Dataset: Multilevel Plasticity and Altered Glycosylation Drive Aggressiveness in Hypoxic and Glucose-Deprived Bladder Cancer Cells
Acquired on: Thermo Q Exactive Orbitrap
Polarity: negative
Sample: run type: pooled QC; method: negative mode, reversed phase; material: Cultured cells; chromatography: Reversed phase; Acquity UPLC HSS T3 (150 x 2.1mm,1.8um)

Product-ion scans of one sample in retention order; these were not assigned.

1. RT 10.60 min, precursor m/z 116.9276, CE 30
pic 116.9277 intensité 100; pic 99.9248 intensité 24; pic 66.0086 intensité 21; pic 90.0089 intensité 5; pic 100.9250 intensité 4; pic 73.0281 intensité 1

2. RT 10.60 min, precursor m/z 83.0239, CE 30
pic 83.0239 intensité 100; pic 66.9580 intensité 22

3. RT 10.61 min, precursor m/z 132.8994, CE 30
pic 68.9946 intensité 100; pic 132.8995 intensité 87; pic 115.9197 intensité 46; pic 112.9847 intensité 30; pic 97.9302 intensité 5; pic 115.0024 intensité 5; pic 90.0084 intensité 4; pic 122.8756 intensité 3

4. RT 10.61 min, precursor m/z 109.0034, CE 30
pic 81.9922 intensité 100; pic 65.0131 intensité 65; pic 109.0036 intensité 55; pic 61.0871 intensité 40

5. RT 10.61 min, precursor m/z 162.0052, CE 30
pic 115.9199 intensité 100; pic 118.0151 intensité 23; pic 66.0086 intensité 18; pic 61.9871 intensité 9; pic 116.9201 intensité 8; pic 118.9919 intensité 5

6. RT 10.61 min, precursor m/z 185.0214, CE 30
pic 90.0088 intensité 100; pic 185.0218 intensité 19; pic 164.9899 intensité 8; pic 85.0295 intensité 5; pic 66.0085 intensité 4

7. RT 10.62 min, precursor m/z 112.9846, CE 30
pic 68.9946 intensité 100; pic 112.9847 intensité 3

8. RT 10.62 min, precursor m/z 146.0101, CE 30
pic 61.9872 intensité 100; pic 146.0101 intensité 8

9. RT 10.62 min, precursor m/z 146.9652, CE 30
pic 61.9872 intensité 100

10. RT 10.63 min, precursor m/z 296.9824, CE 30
pic 112.9847 intensité 100; pic 68.9947 intensité 49; pic 164.9851 intensité 7; pic 164.9606 intensité 5; pic 168.1137 intensité 4; pic 61.9427 intensité 4

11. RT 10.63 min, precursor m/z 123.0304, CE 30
pic 96.0191 intensité 100; pic 94.9798 intensité 11; pic 79.9559 intensité 9; pic 56.0486 intensité 7; pic 57.9704 intensité 7

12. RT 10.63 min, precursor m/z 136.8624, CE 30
pic 136.8625 intensité 100; pic 99.9244 intensité 20; pic 66.0085 intensité 11; pic 65.0132 intensité 8; pic 109.9986 intensité 6; pic 93.0194 intensité 6; pic 80.9641 intensité 6; pic 65.9971 intensité 6; pic 76.1068 intensité 5

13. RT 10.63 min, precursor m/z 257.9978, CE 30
pic 237.9918 intensité 100; pic 164.9869 intensité 51; pic 165.0360 intensité 43; pic 257.9974 intensité 28; pic 169.9909 intensité 28; pic 80.9367 intensité 25; pic 53.0208 intensité 19

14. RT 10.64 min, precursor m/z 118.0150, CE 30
pic 66.0086 intensité 100; pic 118.0151 intensité 68; pic 100.9250 intensité 6

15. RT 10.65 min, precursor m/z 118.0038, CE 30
pic 66.0086 intensité 100; pic 118.0038 intensité 16; pic 100.9248 intensité 5

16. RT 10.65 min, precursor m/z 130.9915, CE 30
pic 61.9871 intensité 100; pic 65.9972 intensité 3

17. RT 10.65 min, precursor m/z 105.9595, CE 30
pic 105.9595 intensité 100; pic 65.0132 intensité 10; pic 61.9292 intensité 2

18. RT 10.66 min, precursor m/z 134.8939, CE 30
pic 134.8939 intensité 100; pic 99.9246 intensité 3; pic 103.1031 intensité 1; pic 122.8306 intensité 1

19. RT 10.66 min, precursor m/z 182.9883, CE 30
pic 112.9846 intensité 100; pic 68.9945 intensité 59

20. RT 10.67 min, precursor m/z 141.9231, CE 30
pic 99.9248 intensité 100; pic 109.9330 intensité 12; pic 100.9249 intensité 7; pic 141.9233 intensité 4

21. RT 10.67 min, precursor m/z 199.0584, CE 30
pic 61.9871 intensité 100; pic 57.9745 intensité 3; pic 164.9768 intensité 3; pic 136.8629 intensité 2

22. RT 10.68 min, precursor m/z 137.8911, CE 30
pic 96.9590 intensité 100; pic 137.8913 intensité 81; pic 77.9643 intensité 12; pic 95.9748 intensité 12; pic 80.9640 intensité 8; pic 108.0209 intensité 7; pic 65.9972 intensité 7; pic 103.9466 intensité 6; pic 95.9000 intensité 5

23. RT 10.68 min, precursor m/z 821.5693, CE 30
pic 61.9871 intensité 100; pic 164.9854 intensité 7; pic 659.9326 intensité 6; pic 281.2509 intensité 6; pic 165.0374 intensité 4; pic 268.0506 intensité 4; pic 98.9172 intensité 3

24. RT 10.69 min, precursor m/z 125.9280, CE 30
pic 125.9280 intensité 100; pic 96.9590 intensité 1

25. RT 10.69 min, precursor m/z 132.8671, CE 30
pic 132.8671 intensité 100; pic 68.9946 intensité 37; pic 115.9201 intensité 22; pic 112.9848 intensité 12; pic 90.0088 intensité 2; pic 65.9973 intensité 2

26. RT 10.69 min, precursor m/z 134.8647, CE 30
pic 134.8651 intensité 100; pic 99.9249 intensité 35; pic 92.6270 intensité 14

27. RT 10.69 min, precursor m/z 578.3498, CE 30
pic 61.9872 intensité 100; pic 432.0429 intensité 5; pic 341.3344 intensité 3; pic 164.9795 intensité 3; pic 151.1307 intensité 2; pic 96.9927 intensité 2; pic 89.9490 intensité 2

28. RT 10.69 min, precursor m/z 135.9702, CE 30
pic 135.9703 intensité 100; pic 66.0086 intensité 28; pic 65.0133 intensité 28; pic 93.0195 intensité 22; pic 80.9641 intensité 18; pic 99.9246 intensité 9; pic 65.9972 intensité 5; pic 105.9597 intensité 4; pic 100.9253 intensité 4; pic 114.8488 intensité 4; pic 51.0011 intensité 3

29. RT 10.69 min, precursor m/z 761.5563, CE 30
pic 61.9872 intensité 100; pic 659.9517 intensité 3; pic 722.1250 intensité 2; pic 164.9891 intensité 2

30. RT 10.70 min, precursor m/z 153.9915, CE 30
pic 87.9994 intensité 100; pic 127.0254 intensité 90; pic 153.9916 intensité 85; pic 85.0033 intensité 55; pic 119.8635 intensité 6; pic 66.0086 intensité 5; pic 61.0040 intensité 4
